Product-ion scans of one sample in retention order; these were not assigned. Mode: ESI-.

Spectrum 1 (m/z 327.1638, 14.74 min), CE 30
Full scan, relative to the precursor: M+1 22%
73.968 (1), 146.937 (1), 176.845 (1), 199.006 (1), 238.996 (1), 242.984 (4), 262.772 (1), 266.988 (2), 286.993 (2), 306.980 (2), 309.206 (2), 327.166 (100)

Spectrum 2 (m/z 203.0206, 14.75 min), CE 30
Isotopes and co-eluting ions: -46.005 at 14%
129.020 (8), 130.017 (18), 157.015 (35), 158.011 (100)

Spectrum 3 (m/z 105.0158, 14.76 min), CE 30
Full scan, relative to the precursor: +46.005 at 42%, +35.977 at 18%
54.111 (27), 67.566 (24), 70.636 (100)

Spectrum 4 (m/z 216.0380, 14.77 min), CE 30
61.890 (1), 73.996 (1), 85.012 (4), 86.009 (11), 87.005 (5), 129.020 (2), 133.009 (1), 143.035 (3), 152.996 (2), 170.033 (1), 171.030 (9), 196.985 (1), 198.027 (3), 199.023 (8), 216.038 (100)

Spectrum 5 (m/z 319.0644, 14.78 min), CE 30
75.037 (9), 88.094 (9), 130.015 (26), 131.012 (22), 144.031 (14), 173.027 (37), 174.022 (100), 175.019 (38), 177.982 (10), 187.043 (29), 188.040 (79), 189.036 (30), 194.986 (13), 214.995 (44), 234.999 (16), 238.992 (16), 254.986 (11), 258.041 (12), 258.999 (21), 275.057 (18), 276.055 (14), 278.989 (36), 287.040 (33), 288.034 (32), 298.992 (37), 301.051 (86), 302.051 (56)

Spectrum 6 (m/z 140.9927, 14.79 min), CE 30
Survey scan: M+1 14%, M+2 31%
54.598 (60), 55.230 (66), 62.951 (63), 71.666 (100), 80.938 (67), 91.771 (75), 95.738 (63)

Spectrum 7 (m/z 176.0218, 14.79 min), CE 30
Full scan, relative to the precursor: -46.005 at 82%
92.995 (23), 113.001 (17), 118.965 (10), 130.017 (9), 131.014 (10), 144.031 (4), 146.961 (100), 147.963 (7), 154.991 (5), 156.991 (4), 160.976 (12), 176.023 (10)

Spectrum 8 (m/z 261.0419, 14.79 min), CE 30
129.020 (25), 130.017 (100), 131.012 (61), 217.036 (16), 218.031 (25), 219.027 (3), 243.031 (8), 244.029 (8), 261.043 (8)

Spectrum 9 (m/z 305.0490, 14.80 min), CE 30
129.020 (3), 130.015 (17), 131.012 (12), 144.031 (3), 145.028 (7), 154.991 (4), 173.027 (39), 174.022 (100), 175.019 (47), 216.990 (3), 218.028 (3), 220.983 (4), 243.030 (9), 244.027 (11), 244.983 (5), 261.043 (15), 262.040 (18), 264.990 (12), 284.998 (6), 286.041 (13), 287.039 (57), 288.034 (45)

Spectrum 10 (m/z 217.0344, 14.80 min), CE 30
70.980 (1), 86.009 (6), 87.005 (5), 131.012 (1), 143.035 (2), 144.032 (4), 171.030 (4), 172.027 (11), 197.001 (1), 199.022 (2), 200.019 (4), 217.033 (100)

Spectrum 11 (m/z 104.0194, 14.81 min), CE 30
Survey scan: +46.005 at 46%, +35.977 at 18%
70.989 (100), 87.990 (51)

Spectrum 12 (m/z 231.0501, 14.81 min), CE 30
52.950 (1), 86.008 (6), 87.005 (5), 99.924 (4), 100.025 (2), 101.021 (2), 102.004 (1), 115.919 (4), 116.927 (1), 143.951 (1), 144.921 (2), 182.986 (1), 187.942 (2), 190.991 (4), 199.022 (1), 200.019 (1), 210.999 (3), 214.035 (2), 231.051 (100)

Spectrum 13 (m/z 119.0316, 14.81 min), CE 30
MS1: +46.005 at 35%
54.727 (100), 106.002 (92)

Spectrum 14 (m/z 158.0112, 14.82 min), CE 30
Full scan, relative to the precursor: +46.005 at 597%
87.005 (3), 92.995 (4), 102.988 (6), 105.016 (3), 113.060 (4), 114.988 (9), 129.020 (10), 130.017 (98), 131.012 (100), 149.024 (3), 158.011 (23)

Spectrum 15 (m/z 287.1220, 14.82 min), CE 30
59.013 (5), 116.995 (1), 130.015 (1), 144.031 (1), 170.986 (1), 182.986 (3), 185.229 (1), 202.993 (2), 206.987 (1), 219.027 (1), 226.992 (4), 246.999 (3), 266.987 (8), 269.211 (3), 287.123 (100)

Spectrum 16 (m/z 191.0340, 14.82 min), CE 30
58.993 (11), 87.924 (4), 102.947 (100), 103.919 (3), 105.016 (3), 111.007 (3), 130.016 (8), 146.937 (28), 170.988 (4)

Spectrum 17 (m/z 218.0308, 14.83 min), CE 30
86.009 (3), 87.005 (6), 131.012 (1), 143.035 (1), 144.031 (2), 145.029 (2), 171.030 (1), 172.027 (7), 173.024 (8), 200.019 (3), 201.015 (2), 218.031 (100)

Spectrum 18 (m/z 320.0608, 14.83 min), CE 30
120.129 (9), 130.017 (27), 131.012 (26), 144.031 (11), 173.027 (13), 174.024 (98), 175.019 (100), 187.043 (11), 188.039 (66), 189.036 (59), 214.994 (18), 234.999 (13), 237.903 (9), 244.029 (18), 254.986 (14), 258.045 (10), 260.996 (20), 276.055 (19), 278.989 (26), 288.032 (47), 289.033 (19), 298.992 (25), 301.057 (34), 302.049 (93), 303.049 (32)

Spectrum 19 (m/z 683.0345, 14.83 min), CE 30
438.981 (28), 447.181 (17), 452.977 (21), 458.986 (100), 465.007 (23), 478.989 (99), 498.997 (89), 519.001 (51), 539.008 (33), 540.972 (18), 559.002 (18), 562.997 (21), 583.002 (26), 603.010 (26), 683.038 (27)

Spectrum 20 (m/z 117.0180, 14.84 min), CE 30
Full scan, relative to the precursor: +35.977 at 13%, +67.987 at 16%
70.767 (85), 73.028 (100), 91.020 (21), 105.682 (21)

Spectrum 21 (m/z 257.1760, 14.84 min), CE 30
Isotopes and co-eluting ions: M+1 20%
195.175 (33), 213.185 (3), 216.991 (6), 236.997 (3), 239.164 (81), 240.167 (7), 257.175 (100)

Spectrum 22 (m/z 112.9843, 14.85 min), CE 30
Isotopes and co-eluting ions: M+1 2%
68.994 (100), 71.683 (3), 112.984 (5)

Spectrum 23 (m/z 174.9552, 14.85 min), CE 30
118.965 (9), 146.959 (100), 154.991 (5), 160.976 (9), 174.956 (12)

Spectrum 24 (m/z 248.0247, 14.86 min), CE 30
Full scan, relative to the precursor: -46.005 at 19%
87.005 (4), 101.020 (4), 102.004 (7), 103.001 (14), 112.985 (4), 115.019 (4), 130.015 (11), 131.012 (15), 156.012 (7), 157.010 (4), 173.027 (20), 174.024 (89), 175.019 (59), 176.995 (5), 184.002 (6), 187.004 (4), 201.022 (17), 202.020 (100), 203.015 (67), 206.987 (4), 217.033 (22), 218.031 (52), 219.027 (35), 220.030 (19), 221.027 (9), 226.992 (7), 228.990 (14), 231.052 (7)

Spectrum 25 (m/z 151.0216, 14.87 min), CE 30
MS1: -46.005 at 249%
104.020 (19), 105.016 (100), 130.017 (11), 131.012 (48), 151.019 (6)

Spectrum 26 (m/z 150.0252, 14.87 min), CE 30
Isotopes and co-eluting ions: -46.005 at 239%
83.106 (4), 89.004 (5), 104.020 (46), 105.016 (100), 129.020 (5), 130.017 (40), 131.012 (52), 150.023 (6)

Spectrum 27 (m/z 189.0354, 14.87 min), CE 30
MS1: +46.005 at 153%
57.997 (47), 58.993 (100), 100.953 (87), 101.951 (36), 104.020 (19), 128.995 (11), 139.136 (10), 144.942 (26), 145.941 (22), 148.986 (14)

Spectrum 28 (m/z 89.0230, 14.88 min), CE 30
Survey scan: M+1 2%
54.729 (6), 66.210 (6), 69.891 (5), 71.246 (17), 73.458 (7), 89.023 (100)

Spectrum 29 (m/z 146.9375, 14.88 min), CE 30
52.763 (94), 60.545 (90), 61.746 (90), 69.137 (84), 70.288 (91), 81.776 (100), 118.512 (89)

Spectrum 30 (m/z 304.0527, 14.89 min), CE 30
59.012 (5), 129.020 (6), 130.015 (23), 131.012 (11), 144.031 (9), 145.028 (9), 154.991 (6), 172.030 (17), 173.027 (87), 174.024 (100), 175.019 (22), 216.990 (8), 220.983 (9), 242.035 (7), 243.031 (16), 244.029 (5), 244.983 (11), 257.050 (4), 258.041 (8), 260.046 (7), 261.040 (24), 264.992 (11), 275.339 (4), 282.982 (10), 285.048 (9), 286.041 (56), 287.039 (73), 304.057 (4)

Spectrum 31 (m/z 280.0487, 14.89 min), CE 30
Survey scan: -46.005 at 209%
59.967 (10), 85.952 (8), 97.853 (10), 130.016 (62), 131.012 (100), 133.008 (10), 148.026 (42), 149.024 (64), 193.891 (9), 198.120 (10), 217.036 (20), 218.031 (93), 219.026 (47), 221.005 (14), 230.188 (10), 233.043 (13), 240.988 (17), 244.026 (11), 258.999 (20), 261.000 (18)

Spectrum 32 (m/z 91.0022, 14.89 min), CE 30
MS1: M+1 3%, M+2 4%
59.067 (88), 60.899 (100), 67.987 (88)

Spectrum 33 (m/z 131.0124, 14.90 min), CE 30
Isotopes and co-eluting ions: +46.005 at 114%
51.228 (49), 56.189 (59), 72.323 (83), 73.276 (58), 89.121 (58), 121.189 (50), 131.012 (100)

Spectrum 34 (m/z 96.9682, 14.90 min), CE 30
78.957 (100), 79.956 (4)

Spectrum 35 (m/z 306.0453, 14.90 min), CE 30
70.953 (5), 130.015 (14), 131.012 (19), 173.027 (12), 174.022 (92), 175.019 (100), 218.031 (3), 243.031 (4), 244.025 (11), 245.023 (6), 261.040 (5), 262.038 (17), 263.035 (9), 266.987 (10), 287.039 (23), 288.034 (62), 289.032 (19)

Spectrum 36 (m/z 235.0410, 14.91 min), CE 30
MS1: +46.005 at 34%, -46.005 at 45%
63.891 (4), 87.004 (5), 89.003 (19), 102.004 (22), 103.000 (100), 103.918 (5), 104.020 (10), 105.016 (10), 130.015 (5), 131.012 (5), 145.028 (7), 151.000 (7), 158.011 (7), 159.006 (17), 170.986 (8), 173.027 (8), 174.024 (11), 188.039 (22), 189.036 (54), 191.014 (5), 194.986 (10), 214.995 (24), 216.036 (5), 217.033 (50), 218.031 (69), 235.044 (22)

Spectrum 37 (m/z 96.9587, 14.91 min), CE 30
78.957 (92), 79.956 (3), 96.958 (100)

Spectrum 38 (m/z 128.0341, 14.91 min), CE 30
69.684 (46), 71.557 (87), 128.034 (100)

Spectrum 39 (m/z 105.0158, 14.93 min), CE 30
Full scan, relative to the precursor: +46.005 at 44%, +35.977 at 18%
53.490 (39), 54.163 (39), 55.587 (43), 60.366 (41), 66.740 (41), 71.290 (100), 91.844 (46)

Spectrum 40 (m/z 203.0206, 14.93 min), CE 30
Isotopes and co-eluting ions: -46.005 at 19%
129.020 (8), 130.017 (19), 157.015 (35), 158.011 (100)

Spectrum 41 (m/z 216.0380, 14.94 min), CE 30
85.012 (3), 86.009 (10), 87.005 (5), 111.007 (1), 113.003 (1), 130.017 (1), 133.009 (2), 143.035 (3), 149.829 (1), 152.996 (1), 171.030 (12), 197.003 (1), 198.027 (2), 199.023 (8), 216.038 (100)

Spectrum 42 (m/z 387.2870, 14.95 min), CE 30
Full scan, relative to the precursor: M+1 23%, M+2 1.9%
57.903 (5), 75.007 (11), 102.054 (100), 112.984 (4), 191.841 (5), 222.997 (7), 236.993 (5), 243.002 (13), 249.000 (5), 258.301 (5), 263.011 (11), 282.978 (9), 283.276 (7), 298.997 (6), 306.980 (10), 326.987 (12), 346.990 (22), 366.985 (17)

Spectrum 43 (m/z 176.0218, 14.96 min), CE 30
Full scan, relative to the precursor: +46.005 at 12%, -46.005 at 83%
92.995 (17), 113.001 (25), 118.965 (12), 130.017 (12), 131.014 (10), 144.033 (3), 146.959 (100), 147.965 (6), 154.991 (4), 160.976 (8), 176.021 (10)

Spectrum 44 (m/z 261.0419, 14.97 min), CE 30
129.020 (26), 130.017 (100), 131.012 (61), 217.036 (17), 218.031 (27), 219.027 (3), 243.031 (9), 244.029 (9), 261.043 (9)

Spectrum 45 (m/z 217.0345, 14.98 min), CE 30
85.012 (1), 86.008 (7), 87.005 (6), 130.015 (1), 143.035 (2), 144.031 (4), 171.031 (3), 172.027 (11), 197.003 (1), 198.027 (1), 199.023 (2), 200.020 (3), 217.036 (100)

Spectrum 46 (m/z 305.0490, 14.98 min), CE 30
129.020 (4), 130.016 (14), 131.012 (14), 144.031 (4), 145.028 (6), 154.991 (3), 173.027 (34), 174.024 (100), 175.019 (42), 216.987 (3), 218.031 (4), 220.983 (3), 243.030 (9), 244.029 (8), 244.983 (4), 261.043 (9), 262.038 (13), 264.992 (7), 284.998 (3), 286.042 (8), 287.039 (48), 288.034 (40)

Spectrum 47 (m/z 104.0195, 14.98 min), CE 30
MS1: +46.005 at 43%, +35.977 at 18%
80.082 (90), 86.912 (88), 90.998 (100), 93.899 (96)

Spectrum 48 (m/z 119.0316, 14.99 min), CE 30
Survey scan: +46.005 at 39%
63.200 (52), 70.690 (55), 70.991 (100), 116.382 (55)

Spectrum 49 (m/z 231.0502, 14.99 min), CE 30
79.009 (1), 85.012 (1), 86.008 (6), 87.005 (5), 99.924 (3), 101.021 (2), 102.004 (2), 109.141 (1), 115.919 (2), 116.927 (1), 166.979 (1), 171.005 (1), 182.988 (2), 187.873 (1), 190.991 (2), 199.025 (2), 200.019 (2), 210.999 (4), 214.035 (2), 218.925 (1), 231.051 (100)

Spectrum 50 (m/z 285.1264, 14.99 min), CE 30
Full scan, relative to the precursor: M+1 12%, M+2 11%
59.012 (9), 70.911 (1), 78.957 (34), 93.033 (9), 97.916 (2), 137.000 (2), 172.999 (10), 180.992 (2), 216.987 (3), 244.981 (9), 264.991 (9), 285.126 (100)

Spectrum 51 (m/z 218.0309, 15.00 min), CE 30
71.993 (1), 86.009 (3), 87.005 (7), 129.020 (1), 131.012 (1), 144.032 (2), 145.028 (2), 171.030 (1), 172.027 (8), 173.024 (7), 200.020 (3), 201.016 (1), 218.031 (100)

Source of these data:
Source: Homo sapiens
MS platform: Agilent 6545 QTOF
Preparation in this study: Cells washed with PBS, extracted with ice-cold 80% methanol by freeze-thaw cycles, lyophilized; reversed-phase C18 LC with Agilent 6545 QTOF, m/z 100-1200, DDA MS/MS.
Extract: 80% methanol
Genotype: control (empty vector)
Strain: MDA-MB-231
Material: breast cancer cells
Sample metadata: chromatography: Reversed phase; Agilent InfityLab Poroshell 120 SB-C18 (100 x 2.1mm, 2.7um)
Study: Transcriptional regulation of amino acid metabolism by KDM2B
